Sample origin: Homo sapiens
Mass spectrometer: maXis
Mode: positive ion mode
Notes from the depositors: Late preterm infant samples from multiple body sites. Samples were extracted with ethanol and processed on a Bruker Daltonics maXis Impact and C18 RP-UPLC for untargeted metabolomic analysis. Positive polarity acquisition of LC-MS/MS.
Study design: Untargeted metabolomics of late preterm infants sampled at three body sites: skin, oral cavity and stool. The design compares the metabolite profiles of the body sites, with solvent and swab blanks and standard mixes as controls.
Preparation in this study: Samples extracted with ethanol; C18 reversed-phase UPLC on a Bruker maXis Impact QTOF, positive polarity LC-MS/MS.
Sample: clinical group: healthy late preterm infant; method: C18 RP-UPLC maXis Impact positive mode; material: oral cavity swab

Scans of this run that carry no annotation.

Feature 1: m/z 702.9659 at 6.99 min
peak 89.0629 / 495
peak 121.0686 / 298
peak 124.0850 / 147
peak 133.0902 / 999
peak 144.0814 / 217
peak 147.0844 / 145
peak 165.0960 / 184
peak 166.0957 / 179
peak 177.1177 / 441
peak 221.1457 / 135
peak 247.2137 / 586
peak 291.2410 / 384
peak 407.2164 / 165
peak 451.2451 / 184

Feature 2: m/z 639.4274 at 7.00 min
peak 89.0632 / 436
peak 121.0689 / 332
peak 124.0855 / 137
peak 133.0906 / 675
peak 144.0820 / 146
peak 147.0850 / 133
peak 165.0967 / 156
peak 177.1180 / 326
peak 247.2141 / 452
peak 291.2413 / 243
peak 407.2174 / 135
peak 636.3975 / 999
peak 636.8994 / 637
peak 637.4020 / 299

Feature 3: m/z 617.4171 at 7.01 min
peak 89.0631 / 430
peak 102.0714 / 148
peak 121.0692 / 378
peak 133.0903 / 697
peak 144.0821 / 152
peak 147.0852 / 146
peak 165.0967 / 184
peak 177.1176 / 299
peak 247.2139 / 455
peak 291.2417 / 271
peak 451.2456 / 142
peak 614.3832 / 999
peak 614.8851 / 656
peak 615.3868 / 309

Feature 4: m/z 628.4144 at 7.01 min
peak 85.1046 / 164
peak 89.0633 / 694
peak 121.0690 / 417
peak 133.0903 / 999
peak 144.0816 / 256
peak 147.0848 / 250
peak 165.0968 / 215
peak 166.0961 / 191
peak 177.1179 / 468
peak 247.2138 / 804
peak 291.2413 / 462
peak 407.2171 / 346
peak 451.2457 / 374
peak 495.2737 / 277

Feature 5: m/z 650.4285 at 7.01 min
peak 89.0631 / 635
peak 121.0689 / 350
peak 133.0905 / 999
peak 144.0820 / 262
peak 147.0854 / 211
peak 165.0965 / 214
peak 177.1181 / 470
peak 184.0792 / 167
peak 247.2142 / 743
peak 291.2413 / 562
peak 407.2174 / 364
peak 451.2454 / 330
peak 495.2743 / 213
peak 625.3749 / 193

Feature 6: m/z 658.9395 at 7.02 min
peak 89.0632 / 593
peak 121.0692 / 391
peak 124.0849 / 205
peak 133.0902 / 999
peak 144.0823 / 256
peak 147.0851 / 208
peak 165.0972 / 249
peak 166.0961 / 217
peak 177.1180 / 565
peak 247.2130 / 693
peak 291.2415 / 462
peak 407.2166 / 230
peak 451.2461 / 237
peak 495.2757 / 168

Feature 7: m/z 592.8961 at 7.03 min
peak 89.0629 / 608
peak 102.0714 / 146
peak 121.0684 / 581
peak 133.0900 / 999
peak 144.0815 / 224
peak 147.0846 / 222
peak 165.0966 / 225
peak 166.0946 / 173
peak 177.1174 / 520
peak 247.2131 / 691
peak 291.2401 / 371
peak 407.2162 / 241
peak 451.2455 / 294
peak 495.2728 / 169

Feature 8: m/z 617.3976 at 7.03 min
peak 89.0627 / 70
peak 121.0686 / 58
peak 133.0900 / 116
peak 144.0814 / 34
peak 177.1172 / 68
peak 247.2131 / 70
peak 291.2409 / 46
peak 407.2166 / 30
peak 451.2450 / 32
peak 540.0216 / 32
peak 614.3813 / 206
peak 614.8825 / 116
peak 615.3839 / 63
peak 617.3903 / 999

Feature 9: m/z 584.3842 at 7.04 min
peak 85.1045 / 186
peak 89.0629 / 753
peak 121.0683 / 573
peak 133.0896 / 999
peak 144.0821 / 235
peak 147.0844 / 242
peak 165.0961 / 282
peak 177.1176 / 533
peak 247.2127 / 825
peak 291.2402 / 502
peak 407.2165 / 430
peak 451.2442 / 490
peak 495.2725 / 337
peak 581.3532 / 264

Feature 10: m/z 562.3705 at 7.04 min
peak 89.0626 / 777
peak 121.0685 / 671
peak 133.0898 / 999
peak 147.0846 / 335
peak 149.0647 / 421
peak 163.0802 / 413
peak 165.0963 / 244
peak 177.1176 / 424
peak 227.1342 / 263
peak 247.2131 / 874
peak 291.2403 / 417
peak 407.2159 / 466
peak 451.2441 / 494
peak 495.2698 / 287

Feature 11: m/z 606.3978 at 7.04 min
peak 89.0630 / 667
peak 121.0680 / 440
peak 133.0900 / 999
peak 144.0805 / 181
peak 147.0843 / 224
peak 149.1009 / 223
peak 165.0963 / 188
peak 177.1178 / 379
peak 247.2135 / 621
peak 291.2409 / 288
peak 407.2141 / 344
peak 451.2446 / 351
peak 495.2730 / 201
peak 603.3713 / 205

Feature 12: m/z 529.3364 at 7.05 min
peak 89.0627 / 92
peak 121.0683 / 109
peak 133.0903 / 105
peak 147.0845 / 31
peak 165.0962 / 30
peak 177.1176 / 43
peak 247.2139 / 90
peak 407.2160 / 34
peak 451.2435 / 42
peak 495.2720 / 34
peak 526.3250 / 221
peak 526.8280 / 171
peak 527.3295 / 79
peak 529.3346 / 999

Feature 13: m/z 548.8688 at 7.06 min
peak 85.1046 / 224
peak 89.0629 / 688
peak 121.0686 / 912
peak 133.0903 / 999
peak 144.0815 / 276
peak 147.0845 / 301
peak 149.0643 / 501
peak 163.0805 / 360
peak 165.0958 / 234
peak 177.1178 / 562
peak 247.2132 / 701
peak 291.2402 / 402
peak 407.2167 / 320
peak 451.2429 / 296

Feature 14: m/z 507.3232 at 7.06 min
peak 89.0627 / 94
peak 121.0685 / 144
peak 133.0897 / 113
peak 147.0849 / 38
peak 165.0962 / 31
peak 177.1174 / 49
peak 247.2131 / 79
peak 291.2409 / 28
peak 407.2162 / 44
peak 451.2433 / 54
peak 504.3124 / 269
peak 504.8132 / 226
peak 505.3143 / 128
peak 507.3212 / 999

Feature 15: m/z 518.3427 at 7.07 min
peak 85.1045 / 244
peak 89.0626 / 714
peak 121.0679 / 769
peak 133.0905 / 841
peak 147.0834 / 240
peak 149.0997 / 211
peak 177.1173 / 384
peak 247.2133 / 999
peak 291.2423 / 335
peak 363.1876 / 173
peak 407.2140 / 421
peak 451.2439 / 525
peak 495.2720 / 220
peak 515.3798 / 191

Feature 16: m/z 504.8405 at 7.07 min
peak 89.0628 / 634
peak 121.0682 / 999
peak 133.0897 / 895
peak 147.0846 / 229
peak 149.0997 / 256
peak 165.0957 / 315
peak 177.1182 / 472
peak 247.2137 / 783
peak 291.2407 / 239
peak 407.2154 / 374
peak 415.1948 / 366
peak 433.2063 / 600
peak 451.2277 / 532
peak 502.3615 / 266

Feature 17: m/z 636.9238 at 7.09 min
peak 89.0629 / 541
peak 121.0680 / 321
peak 133.0896 / 999
peak 144.0807 / 198
peak 147.0840 / 264
peak 149.1012 / 219
peak 165.0946 / 213
peak 166.0950 / 178
peak 177.1173 / 365
peak 184.0780 / 647
peak 247.2129 / 488
peak 291.2384 / 387
peak 337.1130 / 333
peak 338.1160 / 166

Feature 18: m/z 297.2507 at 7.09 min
peak 67.0580 / 40
peak 81.0734 / 123
peak 93.0726 / 51
peak 95.0889 / 241
peak 107.0883 / 64
peak 109.1048 / 161
peak 121.1056 / 108
peak 135.1210 / 97
peak 141.1315 / 62
peak 153.1313 / 72
peak 169.1632 / 332
peak 183.1427 / 999
peak 184.1464 / 112
peak 251.2433 / 124

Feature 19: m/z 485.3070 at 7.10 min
peak 89.0622 / 196
peak 121.0687 / 292
peak 133.0901 / 208
peak 135.0835 / 63
peak 147.0854 / 85
peak 165.0956 / 72
peak 177.1162 / 113
peak 247.2128 / 145
peak 291.2378 / 95
peak 407.2162 / 86
peak 482.2973 / 371
peak 482.7991 / 410
peak 483.3040 / 125
peak 485.3060 / 999

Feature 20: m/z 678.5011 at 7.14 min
peak 89.0626 / 481
peak 121.0685 / 241
peak 133.0902 / 999
peak 147.0856 / 202
peak 165.0956 / 263
peak 177.1176 / 464
peak 247.2129 / 720
peak 291.2402 / 785
peak 292.2432 / 184
peak 337.1148 / 283
peak 365.1469 / 653
peak 366.1496 / 141
peak 661.4695 / 203
peak 678.4992 / 325

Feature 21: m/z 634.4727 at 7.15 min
peak 89.0631 / 566
peak 121.0684 / 265
peak 133.0901 / 988
peak 147.0843 / 190
peak 165.0956 / 298
peak 177.1176 / 523
peak 209.1237 / 168
peak 247.2131 / 910
peak 291.2408 / 999
peak 292.2461 / 182
peak 491.3016 / 137
peak 617.4457 / 290
peak 618.4522 / 141
peak 634.4702 / 260

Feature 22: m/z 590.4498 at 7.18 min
peak 85.1058 / 160
peak 89.0637 / 734
peak 121.0691 / 515
peak 133.0910 / 999
peak 147.0858 / 295
peak 165.0971 / 399
peak 177.1187 / 460
peak 209.1249 / 208
peak 247.2144 / 892
peak 248.2190 / 155
peak 291.2433 / 879
peak 292.2448 / 192
peak 447.2760 / 164
peak 573.4222 / 219

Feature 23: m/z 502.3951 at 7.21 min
peak 89.0646 / 266
peak 121.0701 / 441
peak 133.0920 / 331
peak 147.0868 / 156
peak 165.0974 / 290
peak 247.2170 / 260
peak 291.2455 / 221
peak 397.1926 / 182
peak 415.2020 / 523
peak 416.2056 / 153
peak 433.2116 / 999
peak 434.2163 / 285
peak 451.2246 / 413
peak 485.3638 / 131

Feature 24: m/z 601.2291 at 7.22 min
peak 89.0640 / 22
peak 133.0912 / 33
peak 163.0818 / 17
peak 177.1195 / 17
peak 233.0874 / 188
peak 234.0907 / 23
peak 261.1198 / 19
peak 365.1509 / 16
peak 381.1102 / 211
peak 382.1139 / 41
peak 479.1872 / 117
peak 480.1916 / 33
peak 599.3812 / 20
peak 601.2292 / 999

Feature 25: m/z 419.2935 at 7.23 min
peak 85.1056 / 31
peak 89.0638 / 42
peak 123.0097 / 19
peak 133.0913 / 77
peak 141.0258 / 67
peak 151.0089 / 31
peak 162.9890 / 19
peak 169.0201 / 100
peak 180.9967 / 17
peak 187.0313 / 50
peak 197.0148 / 26
peak 293.1457 / 37
peak 415.1974 / 43
peak 419.2937 / 999

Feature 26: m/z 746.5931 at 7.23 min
peak 85.1054 / 106
peak 89.0637 / 442
peak 113.1364 / 84
peak 117.0957 / 90
peak 133.0912 / 999
peak 134.0945 / 77
peak 175.1035 / 78
peak 177.1191 / 511
peak 221.1466 / 155
peak 315.3015 / 111
peak 547.3549 / 90
peak 729.5656 / 247
peak 730.5692 / 117
peak 746.5929 / 616

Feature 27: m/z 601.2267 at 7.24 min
peak 89.0630 / 28
peak 133.0907 / 37
peak 163.0812 / 12
peak 177.1183 / 19
peak 233.0867 / 226
peak 234.0900 / 25
peak 261.1177 / 15
peak 261.2296 / 11
peak 365.1476 / 14
peak 381.1084 / 263
peak 382.1111 / 55
peak 479.1847 / 149
peak 480.1880 / 42
peak 601.2266 / 999

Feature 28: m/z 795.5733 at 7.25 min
peak 89.0633 / 9
peak 133.0901 / 14
peak 177.1173 / 9
peak 792.6247 / 6
peak 793.5654 / 14
peak 795.5744 / 999

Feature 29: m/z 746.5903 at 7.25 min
peak 85.1049 / 87
peak 89.0635 / 453
peak 113.1366 / 101
peak 117.0948 / 89
peak 127.1526 / 61
peak 133.0904 / 999
peak 134.0937 / 68
peak 177.1181 / 619
peak 221.1454 / 171
peak 265.1739 / 81
peak 315.3006 / 92
peak 729.5627 / 264
peak 730.5634 / 102
peak 746.5897 / 619

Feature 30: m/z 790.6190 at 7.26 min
peak 87.0481 / 97
peak 89.0632 / 518
peak 113.1374 / 87
peak 117.0949 / 95
peak 127.1529 / 73
peak 133.0905 / 999
peak 134.0939 / 66
peak 177.1182 / 504
peak 221.1462 / 163
peak 271.2712 / 94
peak 315.3004 / 108
peak 773.5931 / 221
peak 774.5964 / 105
peak 790.6193 / 676
